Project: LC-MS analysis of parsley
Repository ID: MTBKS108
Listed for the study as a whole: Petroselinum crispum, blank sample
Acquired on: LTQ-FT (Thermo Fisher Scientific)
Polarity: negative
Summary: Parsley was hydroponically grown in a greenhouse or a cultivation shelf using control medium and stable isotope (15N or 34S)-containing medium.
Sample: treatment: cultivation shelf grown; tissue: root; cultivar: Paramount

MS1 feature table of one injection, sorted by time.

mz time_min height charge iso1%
614.1733 14.45 1.5e4 - -
199.9911 14.45 1.3e4 - -
690.9491 14.45 1.2e4 - -
154.9982 14.48 4.8e4 - -
651.8910 14.48 3.1e4 - -
370.9656 14.48 2.3e4 - -
154.9988 14.48 2.0e4 - -
674.8914 14.48 2.0e4 - -
636.9351 14.48 1.8e4 - -
451.8956 14.48 1.6e4 - -
614.1891 14.48 1.4e4 - -
1017.0074 14.48 1.3e4 - -
713.0818 14.48 1.3e4 - -
703.1569 14.52 4.8e4 1 28
333.0097 14.52 3.2e4 1 16
652.8992 14.52 2.7e4 1 28
452.9031 14.52 1.6e4 - -
1121.1737 14.52 1.3e4 1 63
807.0875 14.52 1.2e4 - -
921.1765 14.55 1.5e4 1 38
515.1251 14.58 1.9e4 - -
883.2199 14.58 1.6e4 1 43
628.9667 14.62 3.5e4 1 13
781.1906 14.62 1.5e4 1 28
643.9226 14.66 1.6e4 - -
771.0865 14.70 5.9e4 1 24
620.9978 14.70 4.7e4 1 21
658.9533 14.70 1.3e4 - -
635.9535 14.73 2.7e4 1 34
253.0927 14.77 1.6e4 - -
192.0224 14.77 1.5e4 - -
439.0761 14.85 4.0e4 - -
628.9930 14.92 5.4e4 1 17
779.0789 14.92 1.4e4 - -
288.9870 14.95 2.8e4 - -
669.0590 14.95 1.4e4 - -
696.1912 14.99 1.2e4 - -
407.0045 15.02 3.4e4 1 14
764.1214 15.06 2.4e4 - -
599.0313 15.06 2.2e4 1 17
695.1879 15.10 4.5e4 - -
597.0427 15.10 1.5e4 - -
405.0285 15.10 1.5e4 - -
613.0290 15.14 7.4e4 1 18
435.9579 15.14 4.3e4 - -
778.0730 15.14 2.8e4 - -
627.9847 15.17 6.8e4 - -
650.9848 15.21 4.5e4 - -
253.0929 15.25 5.6e4 - -
877.2090 15.33 1.4e4 - -
253.0929 15.41 6.6e4 1 11
362.9969 15.69 2.4e4 - -
341.1087 15.81 1.4e4 - -
253.0930 15.85 3.0e4 1 12
191.0199 16.02 1.4e4 1 7
304.9915 16.19 2.1e4 - -
304.9915 16.31 2.0e4 1 12
257.0777 16.99 1.6e4 - -
257.0778 17.16 5.5e4 1 12
637.1498 17.49 1.3e4 - -
295.0336 17.53 1.6e4 1 10
471.1545 17.61 4.1e4 - -
812.2671 17.94 2.4e4 1 29
471.1353 17.98 1.7e4 - -
341.1088 18.49 2.9e4 1 14
729.2298 18.49 2.2e4 1 23
812.2668 18.49 1.5e4 1 35
468.1721 18.79 3.2e4 - -
473.1509 19.35 1.8e4 1 21
549.1672 19.53 4.1e4 1 19
339.1296 19.79 3.7e4 - -
547.1879 20.00 1.3e4 1 26
519.1563 20.05 1.4e4 - -
337.0775 20.08 5.7e4 - -
306.0765 20.08 5.4e4 - -
605.1936 20.08 3.0e4 - -
529.1045 20.12 2.4e4 - -
465.0995 20.12 1.7e4 - -
698.0371 20.12 1.7e4 - -
633.1155 20.12 1.6e4 - -
538.0824 20.12 1.4e4 - -
395.0465 20.16 5.9e4 1 17
319.0780 20.16 3.1e4 - -
627.9846 20.20 6.4e4 1 44
435.9579 20.24 4.2e4 1 14
613.0287 20.24 2.2e4 1 25
405.0285 20.24 1.4e4 - -
421.0023 20.28 5.9e4 1 12
533.1356 20.28 3.4e4 1 21
387.1144 20.55 4.9e4 - -
584.0681 20.59 1.4e4 1 24
375.1064 20.74 2.1e4 1 17
437.1066 20.74 1.3e4 1 16
427.1093 20.77 1.7e4 1 20
725.2720 20.80 2.9e4 1 28
469.0966 20.80 2.6e4 1 16
485.1989 20.80 1.6e4 1 22
473.1512 20.84 3.5e4 1 21
402.1253 20.87 3.8e4 1 14
544.2249 20.87 3.5e4 1 25
500.1987 20.91 2.0e4 - -
514.1779 20.95 1.8e4 1 18
253.0930 20.98 2.2e4 - -
517.1415 21.05 1.7e4 1 23
1124.1285 21.05 1.3e4 - -
257.0780 21.09 5.2e4 - -
890.2559 21.09 2.3e4 1 34
1120.6242 21.09 1.5e4 - -
550.1186 21.09 1.3e4 - -
805.2024 21.12 2.0e4 1 29
614.7455 21.12 1.8e4 - -
468.1602 21.12 1.6e4 1 47
612.6505 21.12 1.6e4 - -
561.1989 21.12 1.3e4 - -
962.2552 21.15 1.7e4 - -
562.9563 21.15 1.6e4 - -
967.4341 21.15 1.5e4 - -
516.9753 21.15 1.4e4 - -
198.9879 21.15 1.3e4 - -
748.6494 21.15 1.3e4 - -
566.0819 21.15 1.2e4 - -
843.1054 21.19 2.2e4 - -
517.7198 21.19 2.0e4 - -
964.8377 21.19 1.9e4 - -
519.2150 21.19 1.7e4 1 29
750.2116 21.19 1.5e4 - -
562.0762 21.19 1.5e4 - -
810.2883 21.19 1.5e4 1 34
959.6861 21.19 1.4e4 - -
747.0941 21.19 1.3e4 - -
583.1156 21.22 3.3e4 1 22
468.1816 21.22 1.4e4 1 25
614.1526 21.22 1.2e4 - -
635.1712 21.25 3.8e4 1 25
198.9881 21.25 3.0e4 - -
808.3096 21.28 3.4e4 1 37
592.0369 21.31 2.0e4 - -
437.0971 21.31 1.7e4 - -
544.1345 21.31 1.5e4 - -
198.9886 21.34 3.7e4 1 8
552.1340 21.38 1.5e4 - -
577.0817 21.42 2.0e4 - -
429.1250 21.49 2.9e4 1 17
387.1143 21.59 5.2e4 1 16
541.1050 21.59 2.8e4 - -
387.1389 21.73 2.5e4 1 17
725.2719 21.77 2.1e4 - -
402.1253 21.89 3.7e4 1 15
469.0965 21.93 2.1e4 1 21
526.1778 22.19 5.5e4 1 21
253.0930 22.27 1.3e4 1 12
459.1354 22.76 2.0e4 1 18
487.1668 22.96 1.3e4 1 20
415.1455 23.01 4.3e4 1 14
287.0442 23.13 1.4e4 - -
369.1401 23.64 4.4e4 1 17
785.2926 23.64 1.8e4 1 35
498.1827 23.64 1.3e4 1 21
459.1353 23.76 1.8e4 1 18
526.1776 23.93 2.5e4 1 19
415.1455 24.19 2.0e4 - -
455.1403 24.28 2.4e4 1 18
685.1824 24.37 3.4e4 1 30
469.1198 24.49 1.7e4 1 14
647.2037 24.71 1.6e4 1 39
473.1876 24.78 1.9e4 - -
545.1724 24.78 1.4e4 - -
669.2247 24.81 3.1e4 1 24
469.0966 24.81 2.7e4 - -
437.1065 24.81 1.8e4 - -
727.2300 24.81 1.7e4 - -
919.3157 24.85 6.4e4 2 62
1089.3853 24.85 4.0e4 2 92
487.1669 24.85 2.8e4 - -
749.2469 24.85 2.6e4 2 82
675.7561 24.85 2.4e4 - -
947.8264 24.85 2.3e4 2 92
673.2256 24.85 2.2e4 - -
1118.3993 24.85 2.1e4 - -
847.0776 24.85 2.0e4 - -
846.0811 24.85 1.9e4 - -
614.1888 24.85 1.8e4 - -
1354.0223 24.85 1.7e4 - -
615.7982 24.85 1.7e4 - -
207.0869 24.85 1.6e4 - -
1348.9412 24.85 1.5e4 - -
674.4887 24.85 1.5e4 - -
483.0755 24.85 1.5e4 - -
614.1799 24.85 1.5e4 - -
1343.9003 24.85 1.5e4 - -
552.7615 24.85 1.5e4 - -
1118.8861 24.85 1.4e4 - -
751.7803 24.85 1.4e4 - -
562.5158 24.85 1.3e4 - -
516.2331 24.85 1.3e4 - -
845.0872 24.85 1.3e4 - -
841.1333 24.85 1.3e4 - -
1077.4107 24.88 7.3e4 2 113
1247.4807 24.88 5.3e4 2 82
843.1055 24.88 4.5e4 - -
